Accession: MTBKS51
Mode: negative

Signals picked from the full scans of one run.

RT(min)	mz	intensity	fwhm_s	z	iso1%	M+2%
4.92	427.099	4.6e2	5	1	30	-
4.92	730.049	4.5e2	5	-	-	-
4.92	401.122	1.5e2	5	1	21	-
4.92	338.065	8.8e1	4	-	-	-
4.92	718.091	7.6e1	4	-	-	-
4.92	823.299	7.0e1	6	-	-	-
4.92	1126.052	6.5e1	3	-	-	-
4.94	483.991	3.2e2	6	-	-	-
4.94	456.002	1.6e2	6	-	-	-
4.94	395.006	7.7e1	6	-	-	-
4.98	223.055	1.1e3	4	-	-	-
4.98	730.041	2.4e2	5	1	70	-
4.98	149.027	8.4e1	5	-	-	-
4.99	164.046	5.0e2	5	-	-	-
5.00	421.990	6.9e1	4	-	-	-
5.01	428.099	5.9e1	4	-	-	-
5.03	494.076	1.6e2	4	-	-	-
5.08	357.134	7.7e1	4	-	-	-
5.12	207.030	9.0e1	5	-	-	-
5.13	416.103	7.2e2	4	1	19	-
5.14	469.204	2.0e2	4	1	25	-
5.27	501.155	7.0e1	5	-	-	-
5.28	416.102	2.4e2	4	1	17	12
5.29	466.093	1.7e2	4	-	-	-
5.29	462.066	4.3e3	3	-	-	-
5.29	463.088	1.6e3	4	-	-	-
5.29	464.082	1.6e3	3	-	-	-
5.29	478.083	1.4e3	6	1	22	19
5.29	465.097	3.4e2	3	-	-	-
5.29	561.009	2.8e2	4	1	26	-
5.29	514.998	6.2e1	4	-	-	-
5.30	542.048	6.3e1	3	-	-	-
5.30	533.019	6.0e1	3	-	-	-
5.32	481.090	7.1e1	4	-	-	-
5.33	577.002	6.1e1	4	-	-	-
5.34	781.281	6.3e1	5	1	66	-
5.35	821.315	1.9e2	3	1	45	21
5.36	837.313	1.6e2	5	-	-	-
5.42	500.154	1.5e2	4	-	-	-
5.44	591.163	2.0e3	4	1	34	9
5.44	691.090	1.0e2	3	-	-	-
5.44	690.084	8.1e1	4	-	-	-
5.57	508.092	6.3e1	4	-	-	-
5.62	591.168	8.2e1	3	-	-	-
5.72	543.163	6.9e1	4	1	39	-
5.72	508.092	7.5e1	3	-	-	-
5.76	591.165	1.2e3	5	1	34	10
5.77	736.091	1.3e2	5	-	-	-
5.77	691.091	6.1e1	4	-	-	-
5.77	745.307	5.9e1	6	-	-	-
5.78	807.303	4.4e2	4	1	42	15
5.78	763.306	6.2e1	5	-	-	-
5.87	464.104	1.1e2	4	-	-	-
5.95	430.120	1.0e2	6	-	-	-
5.95	519.315	6.2e1	3	-	-	-
6.00	575.023	5.2e2	7	1	31	-
6.00	477.484	9.4e1	6	-	-	-
6.00	578.032	6.4e1	7	1	52	-
6.00	478.096	3.9e3	6	-	-	-
6.00	476.767	2.2e3	5	-	-	-
6.00	476.623	2.1e3	5	-	-	-
6.00	476.431	1.5e3	4	-	-	-
6.00	1006.131	6.5e2	5	1	43	43
6.00	975.201	2.8e2	5	1	41	-
6.00	977.185	2.2e2	6	1	44	35
6.00	1483.250	1.6e2	4	1	118	-
6.00	481.122	7.1e1	5	-	-	-
6.01	476.060	4.9e3	4	-	-	-
6.01	477.087	3.8e3	5	-	-	-
6.01	953.218	7.7e2	5	1	45	40
6.01	556.063	3.5e2	5	1	25	23
6.01	1484.253	2.1e2	4	1	90	78
6.01	998.280	2.0e2	5	1	40	40
6.01	873.263	1.1e2	4	-	-	-
6.01	970.226	5.9e1	3	-	-	-
6.01	1004.141	5.9e1	4	1	48	-
6.02	479.115	4.9e2	7	-	-	-
6.02	547.036	1.1e2	7	-	-	-
6.02	529.025	1.1e2	6	1	23	-
6.02	956.208	9.2e1	6	-	-	-
6.02	1022.126	7.8e1	5	-	-	-
6.03	577.023	1.2e2	8	-	-	-
6.03	991.177	8.2e1	5	-	-	-
6.03	248.847	7.6e1	4	-	-	-
6.03	546.076	7.6e1	6	-	-	-
6.03	1488.268	7.2e1	4	-	-	-
6.03	428.104	6.0e1	8	-	-	-
6.04	480.104	2.7e2	7	-	-	-
6.04	532.029	5.8e1	5	-	-	-
6.05	474.090	7.4e1	6	-	-	-
6.05	492.098	1.8e3	9	1	23	19
6.08	430.118	9.0e1	6	-	-	-
6.09	591.013	6.4e1	6	-	-	-
6.20	591.167	1.8e2	11	-	-	-
6.29	519.312	8.7e1	6	-	-	-
6.38	640.102	5.9e1	7	-	-	-
6.49	623.194	1.6e2	5	1	34	-
6.69	444.134	2.2e2	11	1	22	18
6.71	506.114	9.8e1	3	1	25	-
6.71	506.117	7.9e1	9	1	31	-
7.42	458.150	5.8e1	8	-	-	-
8.96	530.083	4.1e2	10	1	30	-
9.08	236.106	7.0e1	7	1	17	-
12.85	100.934	6.1e1	56	-	-	-
13.12	485.282	9.5e1	28	-	-	-
13.36	485.279	1.0e2	11	-	-	-
13.55	485.283	8.2e1	15	-	-	-
14.34	707.476	5.8e1	6	-	-	-
14.65	683.464	7.1e1	25	1	60	-
14.84	707.469	6.4e1	5	-	-	-
14.91	707.470	6.7e1	3	-	-	-
14.98	144.924	7.2e1	72	-	-	-
14.98	683.454	7.2e1	5	-	-	-
15.07	707.462	9.4e1	15	-	-	-
15.11	683.470	9.0e1	5	-	-	-
15.21	396.264	6.2e1	6	-	-	-
15.24	395.259	1.9e2	9	-	-	-
15.28	200.859	8.5e1	13	-	-	-
15.31	461.115	7.7e1	5	-	-	-
15.38	199.853	1.2e2	32	-	-	-
15.38	683.461	9.7e1	7	-	-	-
15.41	685.485	5.8e1	11	-	-	-
15.42	116.925	4.4e2	122	-	-	-
15.43	216.852	6.8e1	21	-	-	-
15.53	144.922	6.2e1	6	-	-	-
15.54	200.857	9.0e1	6	-	-	-
15.56	479.372	9.6e1	10	-	-	-
15.62	683.468	1.1e2	16	-	-	-
15.64	381.277	7.1e1	3	-	-	-
15.65	627.438	9.9e1	15	-	-	-
15.69	199.854	9.7e1	7	-	-	-
15.69	628.441	6.1e1	15	-	-	-
15.79	117.928	1.1e2	90	-	-	-
15.79	707.457	8.0e1	16	-	-	-
15.83	707.464	7.7e1	4	-	-	-
15.83	216.856	5.9e1	19	-	-	-
15.86	409.275	9.9e1	5	-	-	-
15.89	100.933	3.0e2	177	-	-	-
15.89	199.852	1.1e2	51	-	-	-
15.92	707.469	7.2e1	6	1	47	-
15.92	965.794	7.0e1	18	1	66	-
15.94	101.933	6.9e1	63	-	-	-
15.97	453.340	1.2e2	5	-	-	-
15.98	467.319	7.0e1	7	-	-	-
16.03	707.455	6.5e1	4	-	-	-
16.03	465.335	5.8e1	10	-	-	-
16.06	409.273	1.1e2	3	1	32	-
16.06	965.784	8.3e1	7	-	-	-
16.07	451.332	5.7e1	3	-	-	-
16.08	200.858	1.4e2	21	-	-	-
16.14	683.473	1.2e2	29	-	-	-
16.20	200.859	1.4e2	31	-	-	-
16.21	481.330	1.7e2	5	-	-	-
16.23	465.333	6.3e1	8	-	-	-
16.27	655.503	1.1e2	10	1	53	-
16.33	627.435	7.0e1	4	-	-	-
16.34	1133.862	5.9e1	4	-	-	-
16.34	465.340	5.9e1	4	1	40	-
16.35	627.442	6.6e1	8	-	-	-
16.41	683.499	1.1e3	12	1	51	15
16.43	705.488	5.9e1	10	-	-	-
16.45	423.327	1.5e2	4	1	34	-
16.45	495.315	1.0e2	6	-	-	-
16.45	1120.869	7.2e1	20	-	-	-
16.45	465.331	5.9e1	4	-	-	-
16.46	423.322	1.5e2	4	1	35	-
16.59	451.313	2.3e3	3	-	-	-
16.59	572.424	2.2e3	14	1	41	10
16.59	613.457	1.0e2	8	-	-	-
16.60	452.323	8.8e2	4	1	20	-
16.61	453.328	1.8e2	4	-	-	-
16.63	467.352	2.4e2	4	1	35	9
16.63	967.801	5.8e1	5	-	-	-
16.65	845.597	6.1e1	7	-	-	-
16.69	845.610	6.4e1	7	-	-	-
16.71	467.351	8.6e1	6	-	-	-
16.76	805.621	6.5e1	11	-	-	-
16.85	901.668	5.3e2	21	-	-	-
16.86	465.335	1.4e2	9	1	38	-
16.86	671.493	5.9e1	6	-	-	-
16.87	452.331	1.1e2	6	-	-	-
16.87	1107.867	7.8e1	13	-	-	-
16.88	902.672	3.5e2	22	1	45	20
16.88	888.688	1.4e2	24	1	37	-
16.88	980.784	1.3e2	12	-	-	-
16.89	967.784	9.2e1	5	-	-	-
16.90	805.613	7.8e1	2	-	-	-
16.90	697.507	1.2e2	9	-	-	-
16.91	481.340	6.7e1	4	-	-	-
16.92	437.339	8.7e2	4	-	-	-
16.92	438.348	3.0e2	4	1	29	-
16.93	698.507	5.9e1	5	-	-	-
17.00	791.494	1.8e2	4	-	-	-
17.02	1102.822	7.2e1	16	1	93	-
17.04	572.427	3.5e2	5	-	-	-
17.04	1133.857	3.1e2	59	1	93	49
17.04	887.684	2.2e2	25	-	-	-
17.04	112.986	1.4e2	100	-	-	-
17.04	1147.849	8.4e1	20	1	90	55
17.05	965.791	4.7e2	61	1	71	30
17.05	979.774	3.3e2	51	1	66	36
17.05	1105.853	3.0e2	58	-	-	-
17.05	1121.876	1.9e2	4	1	48	-
17.05	915.669	1.3e2	8	-	-	-
17.05	697.491	1.1e2	4	-	-	-
17.05	951.771	1.1e2	10	1	69	-
17.05	669.508	9.4e1	21	-	-	-
17.05	873.661	8.9e1	7	-	-	-
17.05	815.589	8.0e1	5	-	-	-
17.06	1121.864	2.0e2	40	-	-	-
17.06	585.359	2.0e2	4	-	-	-
17.06	1089.817	8.6e1	23	1	74	84
17.06	1101.818	8.1e1	31	-	-	-
17.06	831.591	6.3e1	5	-	-	-
17.06	1033.767	6.1e1	8	1	79	-
17.07	466.335	1.6e3	4	1	26	-
17.07	117.925	7.5e1	63	-	-	-
17.07	1033.755	6.0e1	10	-	-	-
17.07	117.929	6.1e1	4	-	-	-
17.08	200.856	7.6e1	4	-	-	-
17.09	479.314	8.2e2	3	1	38	-
17.11	700.495	9.7e1	7	-	-	-
17.12	915.674	8.3e1	11	-	-	-
17.14	699.497	1.8e2	7	-	-	-
17.14	200.859	7.3e1	23	-	-	-
17.14	485.285	5.8e1	12	-	-	-
17.15	859.584	6.4e1	6	-	-	-
17.16	572.426	1.8e2	21	-	-	-
17.17	697.506	2.0e2	9	1	55	-
17.17	571.376	1.1e2	3	-	-	-
17.17	951.790	7.9e1	4	-	-	-
17.17	481.328	1.6e2	7	-	-	-
17.20	451.349	1.1e3	3	-	-	-
17.20	599.374	7.1e1	4	1	58	-
17.21	452.358	4.0e2	3	1	23	-
17.21	485.280	6.3e1	12	-	-	-
17.23	1122.868	6.4e1	4	-	-	-
17.24	683.503	1.2e2	9	-	-	-
17.24	1209.873	7.0e1	20	-	-	-
17.24	1091.815	5.7e1	3	-	-	-
17.26	951.761	6.8e1	3	-	-	-
17.28	1033.760	6.1e1	16	-	-	-
17.28	1090.830	6.0e1	14	-	-	-
17.29	437.346	6.1e1	4	-	-	-
17.32	669.518	9.7e2	7	1	49	17
17.34	527.443	1.2e2	6	-	-	-
17.38	806.612	7.0e1	8	-	-	-
17.39	683.494	1.4e2	9	-	-	-
17.39	981.780	8.1e1	18	-	-	-
17.40	901.661	9.4e1	13	1	64	-
17.40	573.434	5.9e1	16	-	-	-
17.40	1091.821	5.7e1	12	-	-	-
17.41	1135.867	1.2e2	5	1	40	-
17.42	1122.851	7.5e1	5	-	-	-
17.43	684.503	7.1e1	10	1	61	-
17.43	699.512	6.3e1	10	-	-	-
17.44	1135.849	1.1e2	11	-	-	-
17.44	1102.828	5.7e1	18	-	-	-
17.45	697.511	2.6e2	7	1	55	-
17.46	641.483	6.5e1	4	-	-	-
17.47	1101.808	6.7e1	5	-	-	-
17.50	952.771	6.4e1	13	-	-	-
17.50	134.896	1.2e2	35	-	-	-
17.50	1122.869	6.8e1	15	-	-	-
17.50	1209.875	6.0e1	8	1	97	-
17.52	805.614	1.1e2	51	-	-	-
17.53	1135.861	1.1e2	21	-	-	-
17.54	465.346	2.5e2	5	1	37	-
17.55	1090.817	6.7e1	18	-	-	-
17.56	1147.855	6.9e1	9	-	-	-
17.56	916.666	6.3e1	7	-	-	-
17.57	805.629	9.8e1	8	-	-	-
17.59	214.837	8.5e1	5	-	-	-
17.59	123.904	7.6e1	5	-	-	-
17.59	485.285	6.7e1	27	-	-	-
17.60	203.871	1.5e2	5	-	-	-
17.61	114.937	2.4e2	8	-	-	-
17.61	205.868	1.1e2	5	-	-	-
17.61	485.278	6.4e1	4	-	-	-
17.61	212.838	6.0e1	7	-	-	-
17.63	669.487	7.3e2	6	1	49	-
17.63	684.494	6.2e1	5	-	-	-
17.64	951.774	8.2e1	22	-	-	-
17.65	806.624	6.8e1	15	-	-	-
17.67	686.517	1.0e2	3	-	-	-
17.67	1065.724	6.1e1	7	-	-	-
17.68	451.327	1.4e2	8	-	-	-
17.68	886.665	1.1e2	5	-	-	-
17.68	887.675	1.0e2	8	-	-	-
17.69	1089.820	6.5e1	31	-	-	-
17.70	572.428	1.3e2	14	-	-	-
17.70	901.674	8.1e1	14	1	73	-
17.71	1107.858	1.3e2	51	1	42	-
17.71	1102.831	6.4e1	6	-	-	-
17.72	1119.860	5.3e2	49	1	79	37
17.72	529.425	3.0e2	6	1	37	10
17.72	916.665	1.2e2	7	1	77	-
17.72	1148.857	6.5e1	13	-	-	-
17.72	885.671	1.6e2	11	1	73	89
17.73	1122.854	8.9e1	8	-	-	-
17.74	1106.856	2.3e2	59	-	-	-
17.74	980.779	1.9e2	26	-	-	-
17.76	697.477	1.5e3	5	1	51	16
17.76	1121.872	1.9e2	3	-	-	-
17.76	797.405	1.4e2	5	1	51	-
17.76	719.466	1.3e2	5	1	58	-
17.76	1147.873	8.1e1	7	-	-	-
17.77	915.655	1.7e2	10	-	-	-
17.77	613.424	1.6e2	7	1	53	-
17.77	614.420	7.1e1	4	-	-	-
17.77	199.854	5.8e1	4	-	-	-
17.78	200.859	6.9e1	6	-	-	-
17.78	465.340	1.4e2	2	-	-	-
17.81	738.571	2.3e2	4	-	-	-
17.82	198.923	7.0e2	2	-	-	-
17.82	190.929	5.7e2	3	-	-	-
17.82	110.944	2.9e2	2	-	-	-
17.82	578.709	2.8e2	3	-	-	-
17.82	145.933	2.4e2	4	-	-	-
17.82	576.701	2.3e2	2	-	-	-
17.82	615.698	2.0e2	3	-	-	-
17.82	461.786	1.9e2	3	-	-	-
17.82	687.631	1.7e2	3	-	-	-
17.82	800.570	1.4e2	5	-	-	-
17.82	809.556	1.3e2	2	-	-	-
17.82	192.891	1.2e2	2	-	-	-
17.82	419.789	8.9e1	3	-	-	-
17.83	728.618	1.6e2	3	-	-	-
17.83	387.792	1.6e2	4	-	-	-
17.83	570.702	1.5e2	3	-	-	-
17.83	566.706	1.5e2	3	-	-	-
17.83	274.858	1.4e2	3	-	-	-
17.83	157.932	1.4e2	2	-	-	-
17.83	545.698	9.4e1	3	-	-	-
17.83	603.658	8.5e1	4	-	-	-
17.83	146.939	3.1e2	4	-	-	-
17.83	180.901	1.8e2	3	-	-	-
17.83	263.864	1.8e2	5	-	-	-
17.83	537.709	1.6e2	3	-	-	-
17.83	134.872	1.2e2	2	-	-	-
17.83	230.871	1.1e2	2	-	-	-
17.83	391.788	1.1e2	2	-	-	-
17.83	492.725	9.4e1	4	-	-	-
17.83	508.721	9.3e1	4	-	-	-
17.83	186.881	9.1e1	2	-	-	-
17.83	605.665	8.0e1	3	-	-	-
17.84	102.949	3.0e2	4	-	-	-
17.84	420.790	1.7e2	4	-	-	-
17.84	218.871	1.5e2	2	-	-	-
17.84	347.795	1.1e2	3	-	-	-
17.84	115.923	5.7e1	3	-	-	-
17.86	136.910	9.8e1	4	-	-	-
17.88	125.874	2.0e2	4	-	-	-
17.89	164.839	2.7e2	2	-	-	-
17.89	127.872	1.4e2	4	-	-	-
17.89	126.883	1.2e2	4	-	-	-
17.89	128.881	8.4e1	4	-	-	-
17.89	141.870	1.2e2	3	-	-	-
17.89	178.836	1.1e2	2	-	-	-
17.89	157.863	7.3e1	3	-	-	-
17.89	170.872	7.1e1	6	-	-	-
17.89	163.844	6.7e1	6	-	-	-
17.90	122.895	7.5e1	3	-	-	-
17.90	253.838	6.3e1	10	-	-	-
17.90	207.834	6.1e1	5	-	-	-
17.90	103.921	5.8e1	13	-	-	-
17.91	297.826	7.5e1	7	-	-	-
17.92	560.682	6.7e1	6	-	-	-
17.94	537.711	8.1e1	9	-	-	-
17.95	453.786	1.0e2	9	-	-	-
17.95	352.855	9.3e1	14	-	-	-
17.95	658.642	6.6e1	7	-	-	-
17.95	638.640	5.8e1	7	-	-	-
17.95	145.933	5.7e1	13	-	-	-
17.96	615.700	9.4e1	5	-	-	-
17.96	379.784	5.9e1	3	-	-	-
17.97	307.856	1.7e2	7	-	-	-
17.97	570.707	1.4e2	13	1	23	-
17.97	469.777	8.8e1	9	-	-	-
17.98	146.939	1.6e2	16	-	-	-
17.98	218.868	1.0e2	7	-	-	-
17.98	716.637	8.9e1	8	1	32	40
17.99	263.867	1.7e2	14	1	16	-
17.99	541.711	1.0e2	11	-	-	-
17.99	352.851	1.0e2	9	-	-	-
18.00	190.929	2.5e2	13	-	-	-
18.00	102.950	2.1e2	17	-	-	-
18.00	217.862	1.3e2	16	-	-	-
18.00	671.637	7.7e1	7	-	-	-
18.00	364.794	6.7e1	8	-	-	-
18.00	424.782	6.6e1	9	-	-	-
18.00	687.638	5.8e1	6	-	-	-
18.00	262.859	1.3e2	16	-	-	-
18.00	174.880	8.2e1	13	-	-	-
18.02	525.712	8.2e1	12	-	-	-
18.02	334.791	8.1e1	17	-	-	-
18.07	541.702	5.7e1	8	-	-	-
18.11	453.786	6.9e1	6	-	-	-
